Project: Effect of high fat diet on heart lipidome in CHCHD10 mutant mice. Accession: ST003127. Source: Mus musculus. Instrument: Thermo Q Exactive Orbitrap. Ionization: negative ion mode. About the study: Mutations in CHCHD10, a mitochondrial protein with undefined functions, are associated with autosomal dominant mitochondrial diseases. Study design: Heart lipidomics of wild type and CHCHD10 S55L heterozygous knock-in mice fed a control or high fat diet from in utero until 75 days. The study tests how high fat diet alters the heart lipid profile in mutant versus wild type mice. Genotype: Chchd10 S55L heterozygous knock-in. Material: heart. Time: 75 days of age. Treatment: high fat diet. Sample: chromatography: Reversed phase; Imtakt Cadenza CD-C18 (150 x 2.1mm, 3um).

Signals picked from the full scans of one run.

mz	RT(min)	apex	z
842.5912	17.88	8.8e5	1
1574.1155	17.88	7.9e5	1
864.6128	17.88	6.2e5	1
946.5791	17.90	3.5e6	1
895.5811	17.92	1.8e6	1
878.5918	17.94	2.0e8	1
868.5637	17.94	1.9e6	1
799.5487	17.94	1.0e6	1
819.5732	17.94	9.3e5	1
1598.1144	17.96	9.6e5	1
1582.1164	17.96	7.2e5	-
764.5235	17.98	3.5e7	1
887.5649	17.98	2.4e7	1
832.5124	17.98	7.3e5	1
798.5438	17.98	6.6e5	-
709.5519	18.03	2.3e7	1
708.5457	18.03	1.5e6	-
673.4812	18.03	1.1e6	1
776.5522	18.03	8.7e5	-
1543.1450	18.03	8.7e5	1
790.5390	18.05	2.8e7	1
858.5272	18.07	7.3e5	1
766.5354	18.11	5.4e6	1
836.5816	18.13	3.3e6	1
790.5014	18.13	2.8e6	1
788.5810	18.13	2.0e6	1
1556.1054	18.13	8.3e5	1
1514.0537	18.13	5.9e5	1
722.5133	18.15	1.2e8	1
752.5230	18.15	6.3e6	1
1446.0331	18.15	2.2e6	1
814.5959	18.15	8.6e5	1
1456.0742	18.17	1.8e6	1
760.5284	18.19	1.0e6	-
838.5600	18.21	1.9e7	1
1472.0480	18.21	1.6e6	1
846.5480	18.21	1.3e6	1
816.5175	18.21	1.2e6	1
1498.0631	18.21	9.2e5	1
1512.1192	18.21	8.2e5	1
718.5388	18.21	8.0e5	1
768.5315	18.21	8.0e5	1
748.5286	18.23	9.2e7	1
778.5606	18.23	7.9e7	1
1482.0895	18.23	3.1e6	1
795.5499	18.23	1.1e6	-
1538.1341	18.24	1.9e6	1
794.5459	18.24	1.1e6	-
1253.0525	18.24	9.3e5	1
592.5286	18.26	4.9e6	1
1508.1053	18.26	2.3e6	1
872.5622	18.26	2.1e6	1
643.5258	18.26	1.6e6	1
1479.1267	18.26	7.5e5	1
843.5877	18.26	7.4e5	-
804.5762	18.28	2.1e8	1
775.5973	18.28	4.9e7	1
863.5652	18.28	6.7e6	1
1564.1522	18.28	3.9e6	1
565.5096	18.28	2.9e6	1
529.5323	18.28	2.0e6	1
744.5549	18.28	1.9e6	1
1279.0683	18.28	1.9e6	1
1535.1802	18.28	1.6e6	1
821.5662	18.28	1.3e6	1
1221.7838	18.28	7.2e5	1
796.5502	18.28	6.4e5	1
575.5383	18.30	5.9e7	1
774.5446	18.30	8.7e6	1
1558.1209	18.30	1.6e6	1
715.5724	18.30	1.2e6	1
1532.1038	18.30	6.8e5	1
574.5322	18.32	3.7e6	-
1588.1462	18.32	9.3e5	1
1585.1943	18.34	1.8e6	1
854.5918	18.38	4.7e8	1
922.5794	18.38	3.8e6	1
844.5631	18.38	3.1e6	1
871.5810	18.38	2.3e6	1
213.6506	18.38	1.3e6	-
794.5723	18.40	3.4e6	1
880.6068	18.42	3.2e7	1
728.5238	18.44	3.0e6	1
766.5395	18.45	6.7e6	1
1321.0785	18.45	1.6e6	1
698.5129	18.47	1.3e7	1
889.5811	18.47	5.3e6	1
816.5540	18.47	2.0e6	1
1550.1152	18.47	1.7e6	1
790.6378	18.47	1.1e6	-
801.6123	18.49	6.1e6	1
858.5260	18.49	3.9e6	1
751.5480	18.49	3.8e6	1
853.5346	18.49	7.2e5	-
789.9492	18.49	6.9e5	1
790.5395	18.51	5.4e8	1
1582.0840	18.51	1.8e7	1
760.5291	18.51	4.0e6	1
1490.0579	18.51	1.0e6	1
1542.0878	18.51	7.3e5	1
1547.1517	18.51	6.2e5	1
788.5452	18.55	1.4e7	1
777.5632	18.55	1.2e6	-
724.5292	18.57	6.2e6	1
1576.1311	18.59	1.5e7	1
1574.1380	18.59	7.2e5	1
1510.1211	18.59	6.8e5	1
776.5559	18.61	3.2e6	-
831.5291	18.61	1.7e6	-
838.5958	18.61	1.3e6	1
862.5931	18.61	1.0e6	1
830.5923	18.65	7.1e8	1
820.5636	18.65	4.9e6	1
207.6505	18.65	1.7e6	-
831.2275	18.65	8.8e5	1
829.9763	18.65	7.0e5	1
770.5697	18.66	5.5e6	1
207.9011	18.66	8.0e5	-
831.4890	18.66	7.3e5	-
898.5796	18.72	4.9e6	1
847.5810	18.72	2.8e6	1
700.5280	18.72	7.6e5	1
1534.1208	18.74	2.1e6	1
748.5288	18.76	3.7e7	1
778.5371	18.76	8.5e5	1
726.5445	18.78	9.1e5	1
690.5079	18.78	8.8e5	1
814.5593	18.78	8.4e5	1
1502.1150	18.80	6.6e5	1
774.5443	18.82	8.1e6	1
1261.8148	18.82	1.8e6	1
716.5238	18.84	1.9e7	1
906.6225	18.84	1.5e6	1
1251.7946	18.84	1.3e6	1
1552.1313	18.86	6.1e6	1
801.5657	18.86	1.9e6	1
1516.0752	18.86	8.5e5	1
835.5306	18.87	2.7e6	-
1484.0693	18.87	1.5e6	1
1558.0820	18.87	1.5e6	1
840.6106	18.87	1.3e6	1
1556.0608	18.87	7.2e5	1
766.5971	18.89	2.7e6	1
766.6335	18.89	1.6e6	-
829.5339	18.89	1.0e6	-
767.0827	18.89	6.1e5	1
1534.0847	18.91	3.6e7	1
864.6111	18.91	7.1e5	1
766.5396	18.93	6.7e8	1
834.5273	18.93	5.7e6	-
1235.7990	18.93	4.3e6	1
777.6103	18.93	1.4e6	1
765.9794	18.93	8.1e5	1
792.5543	18.95	4.3e7	1
880.6072	18.95	3.3e7	1
1560.0985	18.95	4.4e6	1
736.5301	18.95	2.2e6	1
1578.1467	18.97	5.5e6	1
836.5326	18.97	8.6e5	-
856.6073	18.99	7.4e7	1
762.5416	18.99	5.9e5	-
846.5774	19.01	7.1e5	-
796.5849	19.01	6.4e5	1
762.5711	19.03	1.1e6	1
818.5927	19.05	5.6e6	1
788.5811	19.05	5.2e6	1
924.5948	19.05	1.4e6	1
873.5992	19.05	6.9e5	1
789.6135	19.07	3.1e6	1
838.5961	19.07	2.3e6	1
868.6060	19.08	2.0e6	1
1510.0844	19.12	4.0e6	1
1555.1504	19.12	1.9e6	1
805.5344	19.12	7.9e5	1
1508.0663	19.12	6.8e5	1
1486.0852	19.14	1.9e7	1
810.5272	19.14	5.3e6	1
1528.1299	19.14	1.7e6	1
742.5399	19.16	4.4e8	1
599.5009	19.16	2.4e6	1
800.5591	19.16	1.8e6	1
1280.0505	19.16	7.0e5	1
1518.0898	19.18	1.1e7	1
582.5104	19.18	1.0e7	1
804.5536	19.20	1.2e6	-
774.5443	19.22	1.8e8	1
750.5440	19.22	3.6e7	1
1550.0946	19.22	3.3e6	1
1494.0899	19.22	2.5e6	1
842.5316	19.22	2.3e6	1
764.5826	19.22	2.2e6	1
815.6303	19.22	1.2e6	1
780.5537	19.22	1.1e6	1
790.5960	19.24	4.0e6	1
1526.0950	19.24	1.2e6	1
1542.0857	19.24	8.8e5	1
1560.1348	19.24	6.1e5	1
840.6125	19.29	2.0e6	1
1580.1607	19.31	7.7e5	1
834.5296	19.31	7.2e5	1
844.6076	19.33	5.4e6	1
608.5262	19.33	4.7e6	1
625.5163	19.33	1.9e6	1
950.6092	19.33	8.6e5	1
814.5952	19.33	6.0e5	1
882.6231	19.35	3.8e7	1
1536.0994	19.35	1.5e6	1
1568.1038	19.35	1.1e6	1
906.6244	19.35	6.8e5	1
818.5688	19.37	1.0e6	1
865.5805	19.37	1.0e6	1
1560.0995	19.39	8.5e5	1
792.5552	19.41	2.0e8	1
1586.1152	19.41	4.2e6	1
860.5428	19.41	4.1e6	1
1570.1159	19.41	8.9e5	1
855.5508	19.41	6.8e5	1
753.5593	19.43	3.4e6	1
762.5442	19.43	7.6e5	1
1562.1134	19.45	1.7e6	1
768.5549	19.47	4.0e7	1
1249.8151	19.47	2.1e6	1
779.5755	19.47	1.3e6	1
836.5434	19.49	1.3e6	1
730.5399	19.51	1.4e6	1
1544.1050	19.53	1.5e6	1
674.5130	19.53	1.5e6	1
816.6114	19.53	6.0e5	1
780.5543	19.54	3.0e6	1
1520.1044	19.54	8.1e5	1
1185.7352	19.56	1.1e7	1
818.5325	19.56	2.8e6	1
1502.0954	19.56	2.4e6	1
813.5401	19.56	5.9e5	1
750.5447	19.58	1.4e8	1
700.5289	19.58	1.3e7	1
1528.1108	19.58	9.9e5	1
1512.1382	19.58	8.8e5	1
776.5600	19.60	3.5e7	1
806.5923	19.60	2.9e7	1
1530.1390	19.60	6.6e5	-
1488.1383	19.60	6.1e5	1
1538.1524	19.62	5.3e6	1
1594.1979	19.62	1.1e6	1
1564.1667	19.64	1.7e6	1
773.5883	19.64	1.5e6	1
832.6079	19.66	3.5e8	1
849.5968	19.66	2.5e6	1
208.1543	19.66	8.8e5	-
900.5953	19.70	4.8e6	1
772.5848	19.70	3.3e6	-
822.5800	19.70	3.0e6	1
1591.2371	19.70	2.4e6	1
832.6902	19.70	2.3e6	1
832.6741	19.70	1.4e6	1
743.6037	19.72	1.0e6	1
803.6290	19.74	4.3e7	1
855.6594	19.75	1.4e7	1
1582.1781	19.75	1.9e6	1
702.5447	19.75	1.8e6	1
871.6144	19.75	7.7e5	1
842.5903	19.75	6.8e5	1
794.5709	19.79	5.9e7	1
756.5551	19.79	2.1e6	1
816.5769	19.79	7.0e5	1
858.6229	19.81	4.6e7	1
818.5705	19.81	1.8e6	1
862.5579	19.81	1.1e6	1
1514.1523	19.81	6.2e5	1
778.5758	19.83	8.8e6	1
926.6104	19.83	1.1e6	1
754.5673	19.83	7.9e5	-
788.5614	19.83	6.2e5	1
726.5447	19.85	3.4e7	1
829.6448	19.85	1.3e7	1
875.6132	19.85	7.9e5	1
764.5600	19.87	1.1e6	1
596.5261	19.87	8.0e5	1
581.5264	19.89	2.7e7	1
649.5140	19.89	2.0e6	1
598.5166	19.91	9.3e6	1
571.4977	19.91	2.1e6	1
1279.8260	19.91	6.3e5	1
1263.8310	19.95	2.2e6	1
802.5764	19.95	1.1e6	1
776.5603	20.02	3.1e7	1
844.5475	20.02	1.5e6	1
718.5399	20.04	3.3e6	1
729.5640	20.04	1.3e6	1
1522.1215	20.06	7.1e5	1
744.5556	20.10	9.2e7	1
812.5428	20.10	4.3e6	1
1490.1165	20.10	2.2e6	1
820.5849	20.10	8.4e5	1
807.5508	20.10	7.7e5	1
829.5338	20.14	7.9e5	1
875.6862	20.16	1.7e6	1
764.5601	20.16	7.7e5	1
805.6446	20.20	1.2e6	1
770.5711	20.22	9.5e6	1
846.6237	20.22	3.0e6	1
884.6392	20.22	9.1e5	-
838.5595	20.24	6.7e5	1
800.6266	20.26	1.9e6	1
849.6702	20.26	8.8e5	1
790.5990	20.26	6.8e5	1
817.6456	20.30	9.2e6	1
1187.7511	20.30	3.1e6	1
885.6367	20.30	9.0e5	1
828.5922	20.31	1.6e6	1
802.5761	20.37	1.8e7	1
778.5763	20.39	3.6e7	1
843.6603	20.39	5.9e6	1
846.5635	20.39	2.2e6	1
870.5636	20.39	1.1e6	1
1213.7671	20.39	1.0e6	1
792.6130	20.41	1.8e6	1
863.5541	20.45	6.8e5	1
610.5420	20.49	1.9e7	1
600.5135	20.49	5.2e6	1
678.5295	20.49	8.0e5	1
627.5321	20.51	1.5e7	1
780.5903	20.59	8.1e6	1
848.5791	20.59	7.9e5	1
653.5480	20.61	6.0e6	1
626.5290	20.61	1.8e6	-
796.5866	20.61	9.3e5	1
758.5712	20.61	6.4e5	1
636.5576	20.63	7.0e6	1
860.6390	20.69	5.6e6	1
804.5921	20.69	3.6e6	1
702.5448	20.69	3.4e6	1
846.5642	20.69	1.1e6	1
1383.8730	20.69	9.7e5	1
857.6757	20.70	5.4e7	1
778.5761	20.70	2.0e7	1
728.5605	20.70	1.1e7	1
834.6237	20.70	5.0e6	1
925.6635	20.70	3.2e6	1
874.6650	20.70	2.6e6	1
847.6459	20.70	1.1e6	-
797.6490	20.70	9.1e5	1
688.5891	20.70	6.4e5	1
846.6677	20.78	8.8e5	1
771.6336	20.80	1.3e6	1
831.6608	20.82	7.1e7	1
899.6477	20.82	4.1e6	1
848.6498	20.82	3.3e6	1
821.6323	20.82	1.4e6	1
844.6081	20.82	7.0e5	1
730.5722	20.88	1.3e6	1
754.5763	20.92	4.9e6	1
1189.7671	20.98	7.9e5	1
641.5481	21.04	9.8e5	1
804.5927	21.06	1.6e6	1
624.5579	21.06	1.1e6	1
737.5950	21.06	6.2e5	1
772.5870	21.08	3.5e6	1
756.5891	21.08	1.0e6	1
746.5715	21.09	3.2e6	1
763.6104	21.09	1.1e6	1
609.5582	21.11	1.9e7	1
626.5482	21.11	1.4e7	1
599.5297	21.11	3.0e6	1
677.5456	21.11	1.4e6	1
860.6934	21.11	9.8e5	1
650.5736	21.15	7.7e5	1
854.6737	21.17	1.7e6	1
871.6634	21.17	6.3e5	1
833.6759	21.21	1.6e6	1
789.6262	21.21	6.2e5	1
828.6588	21.27	4.4e6	1
818.6299	21.27	9.0e5	1
845.6775	21.29	2.0e7	1
913.6643	21.29	2.2e6	1
862.6660	21.29	2.2e6	1
835.6490	21.31	8.2e5	1
806.6086	21.35	2.4e6	1
808.6232	21.51	8.1e5	1
638.5735	21.53	1.5e7	1
655.5637	21.53	1.1e7	1
707.5947	21.53	4.9e6	1
628.5448	21.53	3.8e6	1
680.5760	21.53	1.6e6	-
690.6046	21.55	7.1e6	1
756.5918	21.59	1.9e6	1
681.5791	21.61	6.4e6	1
654.5605	21.61	1.9e6	-
730.5763	21.61	1.5e6	1
664.5891	21.63	8.9e6	1
874.7000	21.65	6.0e5	1
842.6737	21.67	1.5e6	1
859.6919	21.69	2.9e7	1
849.6634	21.69	1.2e6	1
876.6811	21.70	3.0e6	1
927.6795	21.70	2.9e6	1
758.6083	21.72	7.0e5	1
944.6685	21.72	6.8e5	1
652.5896	21.93	2.4e6	1
669.5798	21.93	2.0e6	1
